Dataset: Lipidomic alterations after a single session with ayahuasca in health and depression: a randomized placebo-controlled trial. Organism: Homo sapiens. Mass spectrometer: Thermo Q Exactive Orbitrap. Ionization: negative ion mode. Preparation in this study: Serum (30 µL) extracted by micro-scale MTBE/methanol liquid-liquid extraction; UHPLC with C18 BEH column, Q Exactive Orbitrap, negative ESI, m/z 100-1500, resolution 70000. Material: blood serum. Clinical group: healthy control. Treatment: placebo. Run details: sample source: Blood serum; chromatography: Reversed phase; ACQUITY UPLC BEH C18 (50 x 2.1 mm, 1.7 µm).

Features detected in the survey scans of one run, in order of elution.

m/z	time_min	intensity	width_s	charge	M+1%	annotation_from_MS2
723.286	10.71	7.3e5	18	1	73
381.009	10.72	5.4e6	111	-	-
395.389	10.72	8.2e5	10	1	34
538.998	10.72	8.1e5	105	-	-
516.935	10.72	6.0e5	23	-	-
818.592	10.72	5.2e5	34	-	-
291.008	10.72	5.1e5	24	-	-
465.280	10.72	4.8e5	11	-	-
568.353	10.72	4.7e5	24	-	-
611.365	10.73	5.3e5	24	-	-
299.006	10.74	1.3e7	147	-	-
142.020	10.74	3.5e6	94	-	-
336.910	10.74	7.6e5	44	-	-
374.992	10.76	4.3e6	101	-	-
837.326	10.76	6.4e5	25	-	-
873.303	10.76	5.6e5	17	1	65
305.023	10.77	2.7e6	111	-	-
456.995	10.77	2.1e6	86	-	-
677.536	10.77	8.5e5	5	1	47
434.932	10.78	9.1e5	57	-	-
217.014	10.78	5.5e5	41	-	-
141.023	10.79	4.9e5	114	-	-
136.991	10.80	1.0e6	119	-	-
300.009	10.82	1.3e6	102	-	-
299.081	10.83	1.8e6	109	-	-
215.005	10.86	2.4e6	63	-	-
623.574	10.86	6.0e5	6	-	-
229.038	10.86	5.0e5	136	-	-
351.221	10.86	4.9e5	56	-	-
409.405	10.87	7.4e5	13	-	-
653.536	10.87	6.2e5	4	-	-
679.552	10.89	8.0e5	6	1	61
675.666	10.90	1.2e6	10	1	58
507.514	10.90	8.2e5	13	-	-
493.499	10.90	7.4e5	12	-	-
387.026	10.91	1.2e6	105	-	-
529.463	10.93	4.7e5	6	-	-
609.386	10.95	1.1e6	20	1	51
379.252	10.95	7.3e5	64	-	-
574.965	10.95	5.7e5	50	-	-
463.012	10.98	1.8e6	114	-	-
437.436	10.98	5.2e5	13	-	-
655.552	10.98	5.0e5	6	-	-
651.605	10.99	1.3e6	6	1	50	C40H79N2O4-
683.595	10.99	8.1e5	25	-	-
423.421	10.99	7.7e5	13	1	42
627.560	10.99	6.1e5	6	-	-
949.856	10.99	6.0e5	6	1	64
654.579	10.99	6.0e5	7	-	-
706.636	11.00	5.5e5	4	-	-
717.713	11.03	9.8e5	9	1	55
545.015	11.04	7.2e5	75	-	-
535.546	11.09	8.6e5	10	-	-
382.013	11.09	6.7e5	96	-	-
549.562	11.10	9.3e5	10	1	51
914.558	11.10	5.1e5	12	-	-
708.652	11.10	4.8e5	6	-	-
389.273	11.11	1.6e6	6	1	26
856.595	11.11	7.7e5	9	-	-
749.552	11.11	6.7e5	6	-	-
773.598	11.12	9.1e5	6	1	42
199.046	11.12	5.0e5	82	-	-
137.028	11.14	9.1e5	41	-	-
935.594	11.15	9.1e5	14	-	-
913.557	11.15	7.8e5	11	-	-
759.759	11.15	7.0e5	9	1	60
1041.529	11.15	6.7e5	10	1	77
829.547	11.16	5.6e6	14	1	62
793.567	11.16	1.8e6	13	1	61
907.562	11.16	1.4e6	14	1	55
853.591	11.18	1.1e7	14	1	66
856.562	11.18	3.5e6	17	1	70
1039.529	11.18	7.5e5	13	1	80
936.596	11.18	7.4e5	14	1	45
577.593	11.20	7.6e5	8	1	50
198.052	11.21	6.3e5	74	-	-
979.561	11.22	5.7e5	14	1	89
780.591	11.23	4.0e6	20	-	-
927.632	11.23	2.2e6	15	-	-
985.597	11.23	9.1e5	16	-	-
930.605	11.23	9.1e5	11	-	-
716.588	11.23	8.9e5	17	1	51
591.608	11.23	8.1e5	7	1	46
895.637	11.23	8.0e5	12	-	-
799.553	11.23	6.2e5	21	-	-
867.608	11.23	5.4e5	19	-	-
137.027	11.24	8.2e5	10	-	-
841.590	11.24	6.0e5	12	1	76
761.598	11.26	1.8e6	25	1	72
903.585	11.26	1.4e6	16	1	56
925.630	11.27	5.4e6	17	1	67
755.569	11.27	8.8e5	11	-	-
986.599	11.27	7.3e5	15	-	-
801.807	11.27	6.6e5	9	1	55
896.639	11.27	5.2e5	13	-	-
715.586	11.28	1.5e6	16	-	-
857.615	11.28	8.0e5	14	-	-
778.588	11.29	1.6e7	22	1	65
751.569	11.29	1.0e7	16	1	55
905.585	11.29	5.0e5	14	-	-
